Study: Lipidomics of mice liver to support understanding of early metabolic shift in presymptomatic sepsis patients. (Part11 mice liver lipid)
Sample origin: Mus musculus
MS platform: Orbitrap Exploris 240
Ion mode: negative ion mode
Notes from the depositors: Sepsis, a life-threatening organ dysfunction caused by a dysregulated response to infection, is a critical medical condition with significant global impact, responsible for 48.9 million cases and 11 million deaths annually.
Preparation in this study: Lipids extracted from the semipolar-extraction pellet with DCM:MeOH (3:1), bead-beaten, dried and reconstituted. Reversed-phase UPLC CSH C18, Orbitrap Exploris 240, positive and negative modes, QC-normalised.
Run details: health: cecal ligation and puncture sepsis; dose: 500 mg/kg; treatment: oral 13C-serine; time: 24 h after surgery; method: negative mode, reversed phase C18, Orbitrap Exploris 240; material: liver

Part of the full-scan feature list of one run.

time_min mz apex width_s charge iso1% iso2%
0.58 468.896 1.0e5 3 - - -
0.58 660.824 1.0e5 4 - - -
0.58 744.785 1.0e5 4 - - -
0.58 410.866 9.2e4 3 - - -
0.58 750.802 8.8e4 3 - - -
0.58 484.870 8.7e4 3 - - -
0.58 766.777 8.6e4 3 - - -
0.58 630.802 8.5e4 3 - - -
0.58 552.858 8.4e4 3 - - -
0.58 582.879 8.0e4 3 - - -
0.58 812.773 7.4e4 3 - - -
0.58 698.790 6.9e4 3 - - -
0.58 568.832 6.9e4 3 - - -
0.58 452.923 6.5e4 3 - - -
0.58 880.761 6.3e4 3 - - -
0.58 348.895 6.3e4 3 - - -
0.58 536.883 6.0e4 3 - - -
0.58 562.815 5.9e4 5 - - -
0.58 636.820 5.8e4 3 - - -
0.59 592.837 1.3e5 6 - - -
0.59 608.811 9.3e4 4 - - -
0.59 728.811 7.8e4 4 - - -
0.59 644.849 7.0e4 8 - - -
0.60 282.989 1.7e5 3 - - -
0.60 524.850 1.3e5 7 - - -
0.60 540.824 7.0e4 4 - - -
0.60 334.939 6.9e4 15 - - -
0.61 456.863 1.3e5 7 - - -
0.61 424.911 9.9e4 21 - - -
0.62 253.051 1.3e5 3 - - -
0.62 586.821 1.0e5 19 - - -
0.62 654.808 9.1e4 15 - - -
0.62 722.795 7.2e4 7 - - -
0.63 228.960 3.0e5 5 - - -
0.63 230.958 1.6e5 3 - - -
0.63 272.959 1.1e5 13 1 26 -
0.63 328.995 1.0e5 3 - - -
0.63 289.938 8.7e4 18 - - -
0.63 251.966 8.6e4 3 - - -
0.63 260.932 6.5e4 3 - - -
0.63 262.930 5.7e4 5 - - -
0.65 269.046 1.7e5 3 - - -
0.65 342.992 1.7e5 3 - - -
0.65 329.927 1.0e5 3 - - -
0.65 219.060 5.9e4 6 - - -
0.65 224.028 5.7e4 4 - - -
0.66 282.010 2.1e5 4 - - -
0.66 283.006 1.3e5 4 - - -
0.66 299.934 1.3e5 3 - - -
0.66 375.932 1.0e5 3 - - -
0.66 365.904 9.1e4 3 - - -
0.66 289.906 8.3e4 3 - - -
0.66 330.992 6.8e4 4 - - -
0.66 309.963 6.1e4 3 - - -
0.66 325.017 6.1e4 4 - - -
0.66 242.176 5.7e4 3 - - -
0.67 291.902 6.1e4 3 - - -
0.68 215.868 8.1e4 7 - - -
0.69 533.312 2.0e5 5 1 31 -
0.70 413.975 7.0e4 3 - - -
0.70 321.059 6.6e4 3 - - -
0.71 302.961 3.4e5 3 - - -
0.71 323.969 1.6e5 3 - - -
0.71 403.946 1.2e5 4 - - -
0.71 254.956 1.1e5 8 - - -
0.71 207.837 9.8e4 7 - - -
0.71 267.002 9.2e4 3 - - -
0.71 325.967 7.6e4 3 - - -
0.71 304.958 6.6e4 3 - - -
0.72 293.046 6.1e4 3 - - -
0.73 297.047 2.2e5 5 - - -
0.73 418.894 1.6e5 25 - - -
0.73 420.250 1.3e5 3 - - -
0.74 297.107 3.0e5 4 - - -
0.74 529.166 2.2e5 4 - - -
0.74 310.870 1.6e5 20 - - -
0.74 538.062 1.5e5 5 - - -
0.74 700.804 1.4e5 18 - - -
0.74 576.037 1.4e5 3 - - -
0.74 486.882 1.4e5 22 - - -
0.74 447.058 1.4e5 4 - - -
0.74 356.924 1.3e5 14 - - -
0.74 660.764 1.0e5 7 - - -
0.74 564.830 9.3e4 62 - - -
0.74 421.226 8.8e4 7 - - -
0.74 554.869 8.6e4 23 - - -
0.75 241.057 3.3e5 3 - - -
0.75 338.984 3.1e5 3 - - -
0.75 530.042 2.8e5 3 - - -
0.75 398.039 2.5e5 4 - - -
0.75 632.818 2.4e5 7 - - -
0.75 203.074 2.3e5 3 - - -
0.75 225.008 2.3e5 3 - - -
0.75 339.056 2.1e5 3 - - -
0.75 400.944 2.0e5 3 - - -
0.75 381.986 1.9e5 4 - - -
0.75 397.945 1.6e5 3 - - -
0.75 456.992 1.6e5 3 - - -
0.75 353.013 1.5e5 3 - - -
0.75 328.956 1.5e5 4 - - -
